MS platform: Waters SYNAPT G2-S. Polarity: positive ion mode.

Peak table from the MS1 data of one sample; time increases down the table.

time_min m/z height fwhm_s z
1.05 124.991 1.1e3 28 -
1.05 280.091 9.5e2 25 -
1.05 186.991 8.9e2 25 -
1.05 170.060 8.0e2 17 -
1.10 247.107 3.6e3 25 -
1.10 383.093 3.2e3 15 -
1.10 172.097 2.9e3 20 -
1.10 146.081 2.9e3 15 -
1.10 264.975 2.3e3 12 -
1.10 222.073 2.1e3 20 -
1.10 349.139 2.0e3 20 -
1.10 157.013 1.7e3 15 -
1.10 230.081 1.5e3 15 -
1.10 350.124 1.3e3 15 -
1.10 354.128 1.3e3 15 -
1.10 229.097 1.3e3 20 -
1.10 331.128 9.3e2 15 -
1.10 226.144 6.8e2 20 -
1.10 205.096 5.7e2 20 -
1.18 194.043 3.6e3 16 -
1.18 163.086 3.4e3 20 -
1.18 268.970 3.3e3 16 -
1.18 112.076 3.3e3 16 -
1.18 116.107 3.0e3 15 -
1.18 231.084 2.8e3 23 -
1.18 157.097 2.7e3 28 -
1.18 142.123 2.4e3 20 -
1.18 171.113 2.1e3 28 -
1.18 129.102 1.3e3 24 -
1.18 281.073 1.2e3 16 -
1.18 332.112 1.1e3 20 -
1.18 370.148 1.1e3 28 -
1.18 135.091 8.9e2 25 -
1.18 113.963 8.7e2 40 -
1.18 168.029 7.8e2 25 -
1.18 313.080 6.3e2 25 -
1.24 230.102 2.8e3 16 -
1.24 267.077 1.5e3 25 -
1.24 121.076 1.2e3 32 -
1.24 347.031 6.7e2 25 -
1.24 197.128 5.0e2 25 -
1.32 163.075 3.7e3 16 -
1.32 367.062 3.6e3 21 -
1.32 167.081 3.0e3 21 -
1.32 185.092 2.7e3 20 -
1.32 145.065 1.7e3 21 -
1.32 151.050 1.0e3 25 -
1.32 311.123 9.2e2 16 -
1.32 224.103 7.8e2 32 -
1.32 321.080 7.8e2 32 -
1.38 217.016 2.8e3 16 -
1.38 156.138 2.5e3 23 -
1.38 234.043 1.9e3 20 -
1.38 222.039 8.3e2 21 -
1.46 144.066 3.0e3 20 -
1.46 137.022 1.2e3 25 -
1.46 273.059 1.1e3 23 -
1.46 144.992 3.8e2 20 -
1.51 252.108 3.7e3 16 -
1.51 359.036 3.6e3 16 -
1.51 166.123 3.2e3 12 -
1.51 309.057 2.6e3 20 -
1.51 199.058 1.8e3 28 -
1.51 186.056 1.8e3 16 -
1.51 137.987 9.5e2 36 -
1.51 164.986 8.1e2 15 -
1.51 406.096 6.5e2 23 -
1.57 218.138 3.5e3 20 -
1.57 155.082 2.3e3 24 -
1.57 279.093 2.1e3 61 -
1.57 407.115 1.8e3 12 -
1.57 243.073 1.2e3 15 -
1.57 182.996 5.9e2 20 -
1.65 281.967 3.4e3 12 -
1.65 237.977 1.3e3 12 -
1.71 125.023 2.9e3 22 -
1.71 264.975 2.9e3 25 -
1.79 251.102 3.6e3 34 -
1.79 226.070 2.5e3 29 -
1.85 191.081 3.3e3 29 -
1.85 149.071 3.0e3 29 -
1.85 254.138 2.8e3 24 -
1.85 201.074 2.6e3 25 -
1.85 210.076 2.5e3 33 -
1.85 122.060 2.4e3 25 -
1.85 121.065 2.1e3 83 -
1.93 234.077 3.6e3 34 -
1.93 238.070 3.4e3 37 -
1.93 147.092 3.4e3 29 -
1.93 125.071 3.2e3 17 -
1.93 254.101 3.1e3 55 -
1.93 249.122 3.1e3 26 -
1.93 204.102 3.0e3 41 -
1.93 193.097 2.5e3 34 -
1.93 169.049 2.3e3 37 -
1.93 239.138 2.1e3 38 -
1.93 161.107 1.8e3 38 -
1.93 286.072 1.8e3 29 -
1.93 440.153 1.7e3 17 -
1.99 250.108 3.7e3 38 -
1.99 168.065 3.3e3 21 -
1.99 266.102 2.9e3 17 -
1.99 216.102 2.5e3 58 -
1.99 236.128 2.4e3 41 -
1.99 293.112 2.3e3 25 -
1.99 268.118 2.2e3 33 -
1.99 165.102 2.0e3 16 -
1.99 292.119 1.8e3 50 -
1.99 408.128 1.8e3 26 -
1.99 162.092 1.8e3 24 -
2.05 567.128 3.6e3 21 -
2.05 161.071 3.3e3 37 -
2.05 234.113 3.2e3 26 -
2.05 253.068 2.9e3 29 -
2.05 252.123 2.9e3 29 -
2.05 141.055 2.9e3 29 -
2.05 162.022 2.7e3 46 -
2.05 267.083 2.7e3 41 -
2.05 382.113 2.6e3 29 -
2.05 453.098 2.5e3 38 -
2.05 264.123 2.4e3 78 -
2.05 370.112 2.3e3 37 -
2.05 183.064 2.3e3 26 -
2.05 230.117 2.3e3 24 -
2.05 199.096 2.1e3 38 -
2.05 145.065 1.9e3 70 -
2.05 250.070 1.8e3 33 -
2.05 181.134 1.7e3 41 -
2.05 218.117 1.6e3 21 -
2.05 139.087 1.3e3 21 -
2.13 278.102 3.6e3 29 -
2.13 252.086 3.6e3 41 -
2.13 451.122 3.5e3 17 -
2.13 422.141 3.1e3 16 -
2.13 246.112 3.0e3 29 -
2.13 439.121 2.7e3 29 -
2.13 121.076 2.1e3 33 -
2.13 396.127 2.0e3 34 -
2.19 189.091 3.5e3 38 -
2.19 325.126 3.4e3 29 -
2.19 191.107 3.2e3 17 -
2.19 383.095 2.9e3 33 -
2.19 135.080 2.7e3 71 -
2.19 303.135 2.6e3 33 -
2.19 276.123 2.5e3 26 -
2.19 439.158 1.9e3 41 -
2.19 410.142 1.4e3 41 -
2.28 429.171 3.5e3 21 -
2.28 119.085 3.4e3 49 -
2.28 214.087 3.3e3 21 -
2.28 161.060 2.4e3 49 -
2.28 318.134 2.2e3 41 -
2.28 177.091 1.8e3 74 -
2.28 249.074 1.7e3 61 -
2.42 385.110 3.2e3 25 -
2.42 290.195 2.9e3 33 -
2.42 330.135 2.3e3 34 -
2.42 429.206 2.3e3 37 -
2.42 421.109 2.2e3 33 -
2.48 209.154 2.3e3 20 -
2.48 137.096 2.3e3 33 -
2.48 135.117 1.5e3 29 -
2.48 355.136 1.0e3 54 -
2.54 251.089 3.3e3 38 -
2.54 441.170 3.2e3 38 -
2.54 304.118 3.0e3 58 -
2.54 449.103 2.6e3 29 -
2.54 417.172 1.7e3 29 -
2.54 286.109 1.7e3 29 -
2.54 153.091 1.3e3 41 -
2.54 207.138 1.1e3 49 -
2.54 189.127 9.6e2 49 -
2.62 193.086 3.5e3 70 -
2.62 261.073 3.0e3 16 -
2.62 131.086 3.0e3 90 -
2.62 121.101 3.0e3 49 -
2.62 463.120 2.9e3 24 -
2.62 253.105 2.3e3 34 -
2.62 399.162 2.1e3 20 -
2.62 295.115 2.1e3 37 -
2.62 453.172 1.8e3 24 -
2.62 195.101 1.7e3 22 -
2.62 181.049 1.5e3 22 -
2.62 393.117 1.0e3 20 -
2.68 277.143 3.3e3 29 -
2.68 331.135 3.2e3 20 -
2.68 346.130 3.1e3 22 -
2.68 471.181 2.6e3 51 -
2.68 298.071 2.3e3 22 -
2.68 237.110 1.9e3 17 -
2.68 325.162 1.6e3 34 -
2.68 219.138 1.5e3 61 -
2.68 339.140 7.4e2 52 -
2.76 211.094 3.3e3 32 -
2.76 159.080 1.1e3 34 -
2.76 205.122 1.1e3 66 -
2.82 263.127 2.9e3 34 -
2.82 217.122 2.5e3 17 -
2.82 145.102 2.3e3 61 -
2.82 163.112 1.7e3 54 -
2.82 447.126 9.7e2 44 -
2.90 290.101 3.7e3 20 -
2.90 270.169 3.5e3 34 -
2.90 229.122 3.4e3 20 -
2.90 283.151 1.5e3 37 -
2.90 153.067 6.3e2 52 -
2.96 329.214 3.6e3 49 -
2.96 374.143 1.9e3 15 -
2.96 337.161 1.8e3 64 -
2.96 419.092 1.0e3 29 -
2.96 161.133 7.9e2 44 -
3.02 175.148 2.9e3 20 -
3.02 370.127 2.1e3 25 -
3.02 261.123 1.6e3 29 -
3.02 451.156 1.5e3 45 -
3.10 467.151 2.9e3 17 -
3.10 463.120 2.8e3 40 -
3.10 253.142 2.6e3 29 -
3.10 441.137 2.6e3 29 -
3.10 235.132 2.5e3 20 -
3.10 405.112 2.2e3 29 -
3.10 369.151 1.9e3 17 -
3.10 241.089 1.5e3 25 -
3.10 339.176 1.5e3 29 -
3.10 426.179 1.1e3 29 -
3.10 413.249 1.0e3 17 -
3.10 351.104 1.0e3 37 -
3.10 289.104 8.8e2 45 -
3.10 224.029 8.1e2 32 -
3.10 489.136 5.7e2 40 -
3.16 249.110 3.5e3 44 -
3.16 421.145 3.1e3 29 -
3.16 445.166 2.8e3 36 -
3.16 311.182 2.3e3 20 -
3.16 261.075 1.1e3 32 -
3.24 219.101 3.6e3 37 -
3.24 119.049 1.7e3 33 -
3.24 475.119 9.6e2 49 -
3.24 411.233 7.0e2 32 -
3.24 485.142 6.9e2 57 -
3.30 495.179 3.6e3 12 -
3.30 247.132 3.2e3 17 -
3.30 295.187 2.4e3 24 -
3.30 187.112 1.9e3 25 -
3.30 275.127 1.8e3 32 -
3.30 173.096 1.8e3 57 -
3.30 201.127 1.7e3 28 -
3.30 245.079 1.5e3 66 -
3.30 302.101 1.2e3 37 -
3.30 155.085 1.0e3 37 -
3.30 314.140 5.7e2 25 -
3.30 249.148 5.5e2 40 -
3.38 253.104 3.7e3 28 -
3.38 371.128 2.8e3 20 -
3.38 146.060 2.2e3 15 -
3.38 165.054 2.0e3 29 -
3.38 229.141 1.8e3 20 -
3.38 273.166 1.8e3 17 -
3.38 374.253 1.7e3 40 -
3.38 173.132 1.7e3 20 -
3.38 262.110 1.1e3 24 -
3.38 116.071 1.0e3 49 -
3.38 123.117 7.8e2 20 -
3.38 217.104 5.5e2 157 -
3.43 277.105 3.3e3 20 -
3.43 148.076 3.0e3 15 -
3.43 232.098 2.2e3 32 -
3.43 225.124 1.9e3 57 -
3.43 137.096 1.5e3 28 -
3.43 439.157 1.2e3 15 -
3.43 401.117 1.1e3 44 -
3.43 477.194 9.1e2 24 -
3.43 414.265 6.3e2 49 -
3.49 175.148 3.7e3 15 -
3.49 263.127 3.1e3 33 -
3.49 345.151 2.9e3 28 -
3.49 409.183 2.8e3 42 -
3.49 203.070 2.6e3 25 -
3.49 272.091 1.9e3 28 -
3.49 125.986 1.4e3 206 -
3.49 181.122 7.3e2 45 -
3.57 315.130 1.9e3 37 -
3.63 235.168 1.4e3 20 -
3.63 264.124 1.2e3 28 -
3.63 371.166 9.5e2 33 -
3.63 427.228 9.4e2 80 -
3.63 309.167 8.5e2 117 -
3.63 222.110 7.6e2 20 -
3.71 305.136 2.2e3 20 -
3.71 151.112 2.0e3 25 -
3.71 394.195 1.2e3 28 -
3.71 261.110 1.1e3 45 -
3.77 221.116 3.5e3 17 -
3.77 307.151 3.3e3 17 -
3.77 153.055 3.1e3 24 -
3.77 287.131 1.9e3 32 -
3.77 136.931 9.3e2 64 -
3.77 369.114 8.9e2 40 -
3.77 255.064 8.6e2 32 -
3.85 305.099 2.8e3 20 -
3.85 205.086 2.1e3 37 -
3.85 279.121 1.8e3 15 -
3.85 507.239 1.8e3 15 -
3.85 237.148 1.3e3 20 -
3.85 335.145 1.0e3 32 -
3.85 239.163 5.2e2 93 -
3.85 453.208 5.0e2 28 -
3.85 286.108 4.4e2 45 -
3.91 225.110 3.7e3 17 -
3.91 223.096 3.5e3 17 -
3.91 355.171 2.5e3 17 -
3.91 271.151 1.8e3 60 -
3.91 273.109 1.2e3 25 -
3.91 189.127 7.5e2 60 -
3.91 321.167 6.2e2 52 -
3.91 317.136 6.0e2 25 -
3.91 255.158 5.2e2 25 -
3.97 215.106 3.3e3 12 -
3.97 421.108 2.3e3 25 -
3.97 405.115 1.7e3 48 -
3.97 281.100 1.2e3 24 -
3.97 279.158 1.0e3 57 -
3.97 278.145 7.9e2 32 -
3.97 109.065 6.9e2 40 -
3.97 315.082 4.0e2 28 -
4.05 273.075 2.5e3 20 -
4.05 425.176 2.5e3 28 -
4.05 361.136 1.6e3 37 -
4.05 231.137 1.2e3 77 -
4.05 156.043 5.3e2 24 -
4.10 411.125 6.7e2 45 -
4.10 171.081 6.5e2 62 -
4.18 423.124 3.3e3 28 1
4.18 287.088 2.5e3 28 -
4.18 247.095 2.2e3 21 -
4.18 135.081 1.1e3 45 -
4.18 281.070 1.1e3 21 -
4.18 454.204 1.0e3 17 -
4.18 523.252 9.2e2 28 -
4.18 319.150 6.7e2 25 -
4.18 331.171 6.0e2 24 -
4.18 171.101 5.5e2 40 -
4.24 133.065 3.0e3 17 -
4.24 413.264 2.5e3 150 -
4.24 277.142 2.4e3 17 -
4.24 151.075 2.2e3 17 -
4.24 223.131 2.1e3 37 -
4.24 140.068 2.1e3 146 -
4.24 182.058 1.8e3 25 -
4.24 289.104 8.8e2 32 -
4.24 523.268 6.5e2 40 -
4.24 391.136 6.2e2 25 -
4.24 187.075 5.0e2 68 -
4.32 221.115 2.7e3 25 -
4.32 457.203 1.7e3 20 -
4.32 283.116 1.2e3 20 -
4.32 185.132 1.1e3 15 -
4.32 268.096 9.6e2 60 -
4.32 171.117 8.0e2 25 -
4.32 207.111 5.4e2 68 -
4.38 473.197 3.4e3 32 -
4.38 205.086 2.2e3 20 -
4.38 201.127 1.6e3 17 -
4.38 431.131 1.6e3 37 -
4.38 203.142 1.1e3 24 -
4.38 201.956 7.1e2 150 -
4.38 263.162 4.3e2 40 -
4.38 309.180 4.1e2 44 -
4.44 455.183 3.5e3 15 -
4.44 385.146 3.4e3 15 -
4.44 226.144 3.1e3 20 -
4.44 159.117 3.0e3 24 -
4.44 209.115 2.5e3 15 -
4.44 191.107 2.3e3 28 -
4.44 267.174 2.1e3 24 -
4.44 413.139 2.1e3 25 -
4.44 143.085 1.8e3 24 -
4.44 237.109 1.8e3 25 -
4.44 117.070 1.6e3 24 -
4.44 128.062 1.6e3 32 -
4.44 157.101 1.5e3 40 -
4.44 229.155 1.5e3 24 -
4.44 209.133 1.4e3 24 -
4.44 297.112 1.3e3 25 -
4.44 155.085 1.3e3 32 -
4.44 173.096 9.5e2 15 -
4.44 229.123 9.4e2 28 -
4.44 339.178 8.1e2 68 -
4.44 283.151 6.7e2 40 -
4.44 263.092 3.7e2 28 -
4.52 265.143 2.9e3 20 -
4.52 193.121 2.6e3 17 -
4.52 229.086 2.5e3 32 -
4.52 203.070 2.4e3 17 -
4.52 247.132 1.7e3 20 -
4.52 299.201 1.3e3 41 -
4.52 297.166 1.3e3 28 -
4.52 295.095 1.1e3 13 -
4.52 141.019 9.3e2 17 -
4.52 249.147 6.6e2 32 -
